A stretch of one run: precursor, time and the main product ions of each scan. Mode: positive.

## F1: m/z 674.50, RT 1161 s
major [above 50% of base peak]: [461.366 / 651.408 / 653.425 / 654.425 / 655.406 / 657.363 / 664.466 / 665.430]
moderate [15-50%]: [165.094 / 184.074 / 221.087 / 341.018 / 383.213 / 429.086 / 443.354 / 649.271 / 651.284 / 658.359 / 658.472 / 659.357 / 660.387 / 660.454 / 661.406 / 666.400 / 668.463 / 670.455 / 671.323 / 674.498]

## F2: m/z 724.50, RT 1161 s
major [above 50% of base peak]: [184.075]
moderate [15-50%]: [667.300 / 701.368 / 703.435 / 703.572 / 704.581 / 705.586 / 706.450 / 707.468 / 708.483 / 709.448 / 711.462 / 717.572 / 719.411 / 722.511]
minor [below 15%]: [133.090 / 644.493 / 663.221 / 670.471 / 691.425 / 694.427 / 701.568 / 706.523 / 706.596 / 710.487 / 713.360 / 713.491 / 714.446 / 715.485 / 716.523 / 718.415 / 718.532 / 719.529 / 721.503]

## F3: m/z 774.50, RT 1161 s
major [above 50% of base peak]: [758.569 / 759.576]
moderate [15-50%]: [184.074 / 760.580 / 761.592]
minor [below 15%]: [185.075 / 186.082 / 284.331 / 737.445 / 738.425 / 752.478 / 753.449 / 753.535 / 754.486 / 755.477 / 756.561 / 757.574 / 758.221 / 759.209 / 762.521 / 762.588 / 763.613 / 764.493 / 765.530 / 766.535 / 767.540 / 768.557 / 769.601 / 770.597 / 772.601]

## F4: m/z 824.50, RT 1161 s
major [above 50% of base peak]: [184.072 / 806.566 / 807.570 / 808.577 / 810.568 / 811.593 / 820.523]
moderate [15-50%]: [761.455 / 804.538 / 809.581 / 812.653 / 813.613 / 821.518]
minor [below 15%]: [185.077 / 284.330 / 355.063 / 556.366 / 557.375 / 579.516 / 693.377 / 794.536 / 800.587 / 803.563 / 805.548 / 807.437 / 812.536 / 812.606 / 814.584 / 816.528 / 817.557 / 818.589 / 822.506 / 822.576]

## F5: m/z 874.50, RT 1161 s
major [above 50% of base peak]: [854.572]
moderate [15-50%]: [855.585 / 856.589 / 864.523 / 869.563]
minor [below 15%]: [273.222 / 284.327 / 627.545 / 674.389 / 678.412 / 780.556 / 796.533 / 798.532 / 820.543 / 837.542 / 838.579 / 850.551 / 850.651 / 852.519 / 853.479 / 857.583 / 858.574 / 859.560 / 860.391 / 861.448 / 866.467 / 866.633 / 867.525 / 868.521 / 868.566 / 870.552 / 870.635 / 871.501 / 871.559 / 872.527 / 874.503]

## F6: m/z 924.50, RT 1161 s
major [above 50% of base peak]: [919.542 / 920.550]
moderate [15-50%]: [284.334 / 627.545 / 907.532 / 907.830 / 921.532]
minor [below 15%]: [586.492 / 628.534 / 750.352 / 797.523 / 814.252 / 816.284 / 826.256 / 874.992 / 900.613 / 901.469 / 901.570 / 902.632 / 902.683 / 902.992 / 903.544 / 904.599 / 905.515 / 906.263 / 906.471 / 910.282 / 910.545 / 913.573 / 914.093 / 914.554 / 917.422 / 918.993 / 921.632 / 922.022 / 922.575]

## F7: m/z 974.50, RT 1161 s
major [above 50% of base peak]: [963.571 / 964.581]
moderate [15-50%]: [710.368 / 820.532 / 951.539 / 958.005 / 958.630 / 960.154 / 965.592 / 966.546 / 971.524]
minor [below 15%]: [417.139 / 503.323 / 562.347 / 708.374 / 712.352 / 796.559 / 828.263 / 900.189 / 916.164 / 952.631 / 956.180 / 957.620 / 958.092 / 958.227 / 958.506 / 960.594 / 965.323 / 966.723 / 968.660 / 969.597 / 970.397 / 970.582]

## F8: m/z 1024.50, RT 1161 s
major [above 50% of base peak]: [1007.576 / 1021.552]
moderate [15-50%]: [677.260 / 796.522 / 820.518 / 821.546 / 875.482 / 956.166 / 962.153 / 1004.602 / 1004.629 / 1006.120 / 1008.585 / 1008.667 / 1009.569 / 1009.624 / 1010.199 / 1012.639 / 1013.673 / 1014.962 / 1015.682 / 1016.625 / 1017.428 / 1017.611]
minor [below 15%]: [562.321 / 884.198 / 932.217 / 958.206 / 974.096 / 983.427 / 1001.007 / 1002.983 / 1003.585 / 1015.310 / 1022.848]

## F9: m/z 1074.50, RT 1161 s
major [above 50% of base peak]: [1053.924 / 1054.943]
moderate [15-50%]: [112.894 / 284.327 / 562.317 / 563.352 / 649.203 / 681.146 / 695.380 / 796.529 / 797.523 / 798.492 / 799.501 / 956.179 / 1047.547 / 1050.786 / 1051.585 / 1052.577 / 1053.563 / 1054.106 / 1054.859 / 1055.944 / 1057.342 / 1060.398 / 1060.853 / 1061.638 / 1067.633 / 1069.729 / 1070.627 / 1070.761]

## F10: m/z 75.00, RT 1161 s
major [above 50% of base peak]: [59.049]
moderate [15-50%]: [69.043]
minor [below 15%]: [50.014 / 51.023 / 53.001 / 53.038 / 55.054 / 56.049 / 58.027 / 60.050 / 60.084 / 61.027 / 61.039 / 65.037 / 70.049 / 70.065 / 72.080]

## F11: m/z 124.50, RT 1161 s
major [above 50% of base peak]: [65.040 / 121.030]
moderate [15-50%]: [93.035 / 118.088]
minor [below 15%]: [53.003 / 53.038 / 55.020 / 58.067 / 59.050 / 59.074 / 61.028 / 62.932 / 66.044 / 70.064 / 72.082 / 73.066 / 77.041 / 78.046 / 80.027 / 80.052 / 81.031 / 84.083 / 92.046 / 93.059 / 106.067 / 107.070 / 108.025 / 108.080 / 109.014 / 114.092 / 115.055 / 117.065 / 119.085 / 120.087 / 122.033 / 122.097]

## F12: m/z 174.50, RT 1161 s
major [above 50% of base peak]: [149.024]
moderate [15-50%]: [121.031 / 150.027 / 158.154]
minor [below 15%]: [65.040 / 66.043 / 73.066 / 79.056 / 80.026 / 81.070 / 91.056 / 93.036 / 93.062 / 102.093 / 105.069 / 107.051 / 115.053 / 117.061 / 122.031 / 123.088 / 133.070 / 135.046 / 135.091 / 141.075 / 144.079 / 151.031 / 156.093 / 157.091 / 158.096 / 159.158 / 162.116 / 163.041 / 163.123 / 167.070 / 169.079 / 170.099]

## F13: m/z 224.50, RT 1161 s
major [above 50% of base peak]: [149.025]
moderate [15-50%]: [150.027]
minor [below 15%]: [57.071 / 65.040 / 77.040 / 79.057 / 80.026 / 93.035 / 121.030 / 122.035 / 133.103 / 145.103 / 149.103 / 151.032 / 159.071 / 177.054 / 203.145 / 205.159 / 206.164 / 217.108 / 219.178 / 220.182]

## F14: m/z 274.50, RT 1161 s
major [above 50% of base peak]: [149.023]
moderate [15-50%]: [150.026]
minor [below 15%]: [57.070 / 60.081 / 65.040 / 93.035 / 121.028 / 122.032 / 151.029 / 205.087 / 206.090]

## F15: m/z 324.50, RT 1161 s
major [above 50% of base peak]: [301.144 / 317.117]
moderate [15-50%]: [149.024 / 302.148 / 318.122 / 319.117]
minor [below 15%]: [59.061 / 91.054 / 95.085 / 112.898 / 119.085 / 133.096 / 147.081 / 150.025 / 163.078 / 165.978 / 205.088 / 212.237 / 240.272 / 263.243 / 264.254 / 279.162 / 279.239 / 283.181 / 284.142 / 287.101 / 297.246 / 298.252 / 300.996 / 301.995 / 302.984 / 304.303 / 307.255 / 314.178 / 319.229 / 320.124]

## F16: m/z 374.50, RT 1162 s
major [above 50% of base peak]: [129.020 / 149.024 / 185.081 / 259.156 / 361.226 / 365.173]
moderate [15-50%]: [111.006 / 163.076 / 167.994 / 215.131 / 299.163 / 301.147 / 329.252 / 331.270 / 337.260 / 341.253 / 347.270 / 348.146 / 349.144 / 349.279 / 355.084 / 355.285 / 356.387 / 359.256 / 361.309 / 362.239 / 365.278 / 367.177 / 368.320 / 371.219]
minor [below 15%]: [135.119 / 273.068 / 333.280 / 353.245 / 357.338 / 366.322]

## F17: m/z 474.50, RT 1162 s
major [above 50% of base peak]: [227.203 / 253.069 / 341.020 / 427.330 / 429.335 / 437.339 / 445.124 / 445.334 / 447.349 / 455.355 / 461.333 / 463.343 / 465.347]
moderate [15-50%]: [249.190 / 277.218 / 309.137 / 343.262 / 383.210 / 385.308 / 387.323 / 397.310 / 403.325 / 405.341 / 409.312 / 411.328 / 419.325 / 429.087 / 430.341 / 433.338 / 443.323 / 446.127 / 446.334 / 449.349 / 457.286 / 464.348 / 466.347]

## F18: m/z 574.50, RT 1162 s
major [above 50% of base peak]: [301.140 / 317.114]
moderate [15-50%]: [302.143 / 318.117 / 559.470 / 561.485]
minor [below 15%]: [149.020 / 205.084 / 227.197 / 279.156 / 279.232 / 281.247 / 319.115 / 341.305 / 403.141 / 517.454 / 535.378 / 545.499 / 551.307 / 553.413 / 557.450 / 558.459 / 560.295 / 560.472 / 561.332 / 562.324 / 562.489 / 563.341 / 564.374 / 565.327 / 567.285 / 570.434 / 571.346]

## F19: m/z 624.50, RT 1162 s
major [above 50% of base peak]: [341.306 / 355.069 / 610.184 / 611.186 / 615.440 / 617.449 / 619.483]
moderate [15-50%]: [184.074 / 221.085 / 356.070 / 567.289 / 583.325 / 600.462 / 601.334 / 605.237 / 607.381 / 609.360 / 609.445 / 612.187 / 613.189 / 614.205 / 614.447 / 616.439 / 618.442 / 619.402 / 620.486 / 621.357 / 621.437 / 622.410]
minor [below 15%]: [281.246 / 339.255 / 589.261 / 601.478 / 603.416 / 603.505 / 604.417]

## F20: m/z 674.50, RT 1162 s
major [above 50% of base peak]: [165.090 / 184.075 / 383.207 / 429.090 / 483.362 / 651.404 / 652.423 / 653.440 / 654.439 / 655.412 / 657.285 / 661.439 / 663.431 / 665.432 / 670.427]
moderate [15-50%]: [284.334 / 341.024 / 443.347 / 461.365 / 656.350 / 657.440 / 659.420 / 661.278 / 662.449 / 664.448 / 665.219 / 666.465 / 667.458 / 669.343 / 669.504 / 670.481 / 671.365]

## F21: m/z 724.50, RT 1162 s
major [above 50% of base peak]: [184.074]
moderate [15-50%]: [700.412 / 701.245 / 701.414 / 703.580 / 704.576 / 705.590 / 709.440 / 717.579 / 720.274 / 722.508]
minor [below 15%]: [663.195 / 673.449 / 701.558 / 702.404 / 703.486 / 704.346 / 704.431 / 710.446 / 711.367 / 713.405 / 714.386 / 714.464 / 715.454 / 718.560 / 719.391 / 719.494 / 720.479 / 721.538]

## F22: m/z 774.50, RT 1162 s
major [above 50% of base peak]: [758.568]
moderate [15-50%]: [184.073 / 759.573 / 760.580 / 761.580]
minor [below 15%]: [185.076 / 186.078 / 284.331 / 737.452 / 738.451 / 739.451 / 751.488 / 753.099 / 753.472 / 756.388 / 756.549 / 756.978 / 757.558 / 757.624 / 758.226 / 759.236 / 762.590 / 763.581 / 764.546 / 766.528 / 767.543 / 768.474 / 768.586 / 769.567 / 770.506 / 770.572 / 771.513 / 772.570]

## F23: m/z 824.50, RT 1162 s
major [above 50% of base peak]: [806.568 / 808.580 / 810.580 / 811.571 / 820.529]
moderate [15-50%]: [184.074 / 761.451 / 804.552 / 807.564 / 809.582 / 812.605 / 816.578 / 821.520 / 822.531]
minor [below 15%]: [762.459 / 800.524 / 801.531 / 802.487 / 805.020 / 805.551 / 808.508 / 811.413 / 811.666 / 813.614 / 814.542 / 815.107 / 817.596 / 818.479 / 818.596 / 819.597]

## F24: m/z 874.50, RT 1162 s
major [above 50% of base peak]: [854.583 / 855.594]
moderate [15-50%]: [852.304 / 856.555 / 869.561]
minor [below 15%]: [284.333 / 600.509 / 603.527 / 627.541 / 678.414 / 696.461 / 792.255 / 796.508 / 820.526 / 846.542 / 850.608 / 853.531 / 857.499 / 858.515 / 859.087 / 859.537 / 861.490 / 861.635 / 862.476 / 863.461 / 864.564 / 865.591 / 866.608 / 867.523 / 869.137 / 870.467 / 870.546 / 871.555 / 872.434 / 872.535]

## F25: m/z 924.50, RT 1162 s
major [above 50% of base peak]: [919.538 / 920.536]
moderate [15-50%]: [284.332 / 627.540 / 905.451 / 921.541 / 922.543]
minor [below 15%]: [562.334 / 628.549 / 629.540 / 738.359 / 768.305 / 780.131 / 828.237 / 877.275 / 884.207 / 900.564 / 901.031 / 903.565 / 904.589 / 906.260 / 906.295 / 906.516 / 907.529 / 907.882 / 908.264 / 908.910 / 909.551 / 910.551 / 911.440 / 911.529 / 912.558 / 917.547 / 922.008 / 922.635]

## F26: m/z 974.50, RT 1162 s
major [above 50% of base peak]: [963.568 / 964.585]
moderate [15-50%]: [562.314 / 663.199 / 694.388 / 796.517 / 820.559 / 953.526 / 956.150 / 956.568 / 957.535 / 958.158 / 959.525 / 960.151 / 962.163 / 962.941 / 963.152 / 965.580 / 968.348 / 969.632 / 970.996]
minor [below 15%]: [692.386 / 840.234 / 845.580 / 934.189 / 946.514 / 953.234 / 960.918 / 962.574]

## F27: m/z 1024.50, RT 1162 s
major [above 50% of base peak]: [1007.588]
moderate [15-50%]: [284.325 / 551.337 / 562.317 / 563.218 / 646.439 / 714.329 / 796.526 / 820.522 / 824.512 / 904.966 / 944.216 / 982.944 / 1000.605 / 1001.154 / 1003.579 / 1003.646 / 1004.312 / 1004.598 / 1005.211 / 1009.558 / 1009.692 / 1010.527 / 1010.636 / 1011.476 / 1013.574 / 1014.573 / 1017.666 / 1018.814 / 1019.572 / 1020.023 / 1021.612 / 1022.591]

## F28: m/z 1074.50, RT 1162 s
major [above 50% of base peak]: [562.320 / 1051.589 / 1052.621 / 1053.931 / 1054.931]
moderate [15-50%]: [112.895 / 284.331 / 493.065 / 573.307 / 796.535 / 1050.745 / 1053.367 / 1053.580 / 1054.247 / 1054.801 / 1055.928 / 1056.316 / 1057.547 / 1057.682 / 1058.587 / 1059.658 / 1063.676 / 1065.057 / 1069.378 / 1070.705 / 1072.619]
minor [below 15%]: [529.308 / 1059.336 / 1060.669 / 1060.948 / 1062.676 / 1064.564 / 1064.776 / 1067.542 / 1068.161 / 1069.026]

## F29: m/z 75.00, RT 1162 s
major [above 50% of base peak]: [59.049]
moderate [15-50%]: [53.001 / 69.044]
minor [below 15%]: [50.018 / 51.024 / 53.039 / 56.049 / 58.067 / 58.868 / 59.873 / 60.050 / 60.079 / 61.027 / 61.040 / 65.037 / 67.049 / 70.064 / 72.044 / 72.078]

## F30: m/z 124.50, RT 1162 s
major [above 50% of base peak]: [65.040 / 121.031]
moderate [15-50%]: [93.035 / 118.087]
minor [below 15%]: [53.004 / 55.019 / 58.066 / 59.050 / 59.073 / 61.031 / 66.043 / 67.054 / 68.999 / 70.065 / 72.081 / 73.065 / 77.040 / 79.054 / 80.027 / 81.029 / 91.056 / 94.037 / 97.032 / 103.053 / 106.070 / 107.074 / 108.023 / 108.083 / 109.030 / 109.073 / 111.096 / 114.091 / 119.090 / 120.087 / 122.033 / 122.097]

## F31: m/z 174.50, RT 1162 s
major [above 50% of base peak]: [149.024]
moderate [15-50%]: [121.029 / 150.027 / 158.154]
minor [below 15%]: [55.056 / 57.070 / 59.050 / 65.040 / 66.043 / 73.065 / 80.026 / 81.031 / 91.055 / 93.035 / 93.062 / 94.037 / 112.894 / 122.033 / 123.038 / 133.066 / 135.046 / 135.102 / 139.075 / 143.078 / 144.079 / 145.077 / 151.029 / 152.140 / 156.081 / 158.096 / 161.097 / 162.115 / 163.039 / 163.127 / 165.068 / 172.115]

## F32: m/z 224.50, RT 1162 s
major [above 50% of base peak]: [149.024]
moderate [15-50%]: [121.029]
minor [below 15%]: [57.070 / 65.040 / 73.065 / 77.041 / 79.055 / 80.026 / 81.071 / 91.055 / 93.034 / 93.069 / 95.084 / 107.085 / 112.899 / 119.055 / 129.069 / 133.100 / 141.003 / 145.101 / 150.026 / 151.027 / 159.064 / 163.082 / 165.053 / 173.087 / 177.054 / 205.157 / 206.165 / 207.168 / 209.101 / 211.137 / 215.162 / 219.174 / 220.187 / 222.114]

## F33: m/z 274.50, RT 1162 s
major [above 50% of base peak]: [149.022]
moderate [15-50%]: [150.026]
minor [below 15%]: [57.070 / 60.081 / 121.028 / 122.030 / 151.028 / 205.086 / 206.090]

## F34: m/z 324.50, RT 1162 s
major [above 50% of base peak]: [301.143 / 317.116]
moderate [15-50%]: [302.143 / 318.117 / 319.112]
minor [below 15%]: [59.059 / 91.053 / 112.895 / 121.100 / 133.089 / 147.080 / 149.023 / 163.078 / 165.979 / 175.113 / 205.087 / 237.221 / 240.263 / 265.244 / 279.162 / 279.234 / 281.250 / 297.243 / 298.246 / 300.997 / 302.000 / 303.145 / 304.304 / 305.301 / 307.262 / 311.269 / 313.275 / 314.230 / 320.118 / 320.222 / 321.132]

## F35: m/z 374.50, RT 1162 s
major [above 50% of base peak]: [129.017 / 149.024 / 185.082 / 259.154 / 348.144 / 355.285 / 365.172]
moderate [15-50%]: [112.896 / 119.086 / 163.076 / 167.993 / 186.087 / 227.200 / 241.176 / 260.156 / 273.071 / 299.155 / 301.141 / 307.265 / 319.263 / 329.249 / 331.266 / 335.257 / 341.093 / 341.247 / 349.290 / 353.195 / 355.073 / 356.391 / 358.237 / 359.259 / 361.221 / 362.243 / 363.320 / 366.168 / 368.315]

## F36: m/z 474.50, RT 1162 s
major [above 50% of base peak]: [429.332 / 445.330 / 447.344 / 455.348 / 461.331 / 463.335 / 465.353]
moderate [15-50%]: [227.199 / 249.185 / 277.216 / 341.017 / 341.304 / 383.208 / 387.330 / 399.325 / 401.324 / 403.321 / 405.336 / 409.313 / 415.329 / 419.327 / 421.325 / 427.319 / 429.091 / 430.078 / 433.332 / 437.336 / 443.312 / 445.118 / 446.337 / 448.347 / 449.344 / 456.354 / 457.279 / 459.294 / 464.339]

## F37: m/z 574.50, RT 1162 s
major [above 50% of base peak]: [301.143 / 317.117]
moderate [15-50%]: [302.148 / 318.119 / 559.475 / 561.487]
minor [below 15%]: [149.025 / 205.088 / 279.161 / 279.234 / 281.247 / 319.115 / 341.307 / 403.152 / 545.491 / 551.310 / 552.313 / 557.441 / 560.480 / 561.319 / 562.326 / 562.490 / 563.336 / 564.342 / 565.341 / 566.350 / 567.287 / 570.426 / 571.338 / 572.401]

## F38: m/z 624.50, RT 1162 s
major [above 50% of base peak]: [355.074 / 610.190 / 611.183 / 615.440 / 617.452 / 619.485]
moderate [15-50%]: [184.076 / 221.086 / 281.249 / 317.270 / 341.306 / 356.070 / 357.072 / 583.323 / 601.344 / 603.410 / 605.234 / 605.414 / 607.384 / 608.435 / 609.349 / 609.459 / 611.356 / 612.182 / 613.202 / 613.433 / 614.437 / 616.441 / 618.407 / 618.452 / 620.492 / 621.378 / 621.494]
minor [below 15%]: [601.478 / 603.504 / 615.378]

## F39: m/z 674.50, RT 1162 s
major [above 50% of base peak]: [184.075 / 429.093 / 461.363 / 652.424 / 653.430 / 654.433 / 655.440 / 663.428 / 664.459 / 665.415 / 666.422 / 669.355]
moderate [15-50%]: [165.090 / 341.017 / 355.070 / 430.090 / 431.089 / 633.412 / 647.262 / 651.380 / 654.308 / 656.468 / 657.305 / 657.371 / 657.450 / 659.398 / 661.411 / 661.475 / 662.438 / 663.206 / 670.512 / 671.442]

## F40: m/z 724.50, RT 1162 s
major [above 50% of base peak]: [184.073 / 722.509]
moderate [15-50%]: [703.571 / 705.466 / 705.587 / 709.432 / 718.502 / 720.521]
minor [below 15%]: [177.108 / 185.076 / 284.332 / 665.210 / 673.414 / 685.420 / 700.424 / 700.511 / 701.410 / 701.572 / 702.482 / 704.405 / 706.378 / 706.552 / 707.431 / 708.468 / 711.469 / 713.349 / 713.493 / 714.360 / 714.449 / 715.337 / 720.407]

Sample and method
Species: Homo sapiens
Acquired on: TripleTOF 5600+
This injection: material: serum; method: SWATH positive mode; clinical group: NASH without carcinoma
Data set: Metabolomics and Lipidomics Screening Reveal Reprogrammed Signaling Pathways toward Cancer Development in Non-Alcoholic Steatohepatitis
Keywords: NASH, HCC, Cancer, Metabolomics
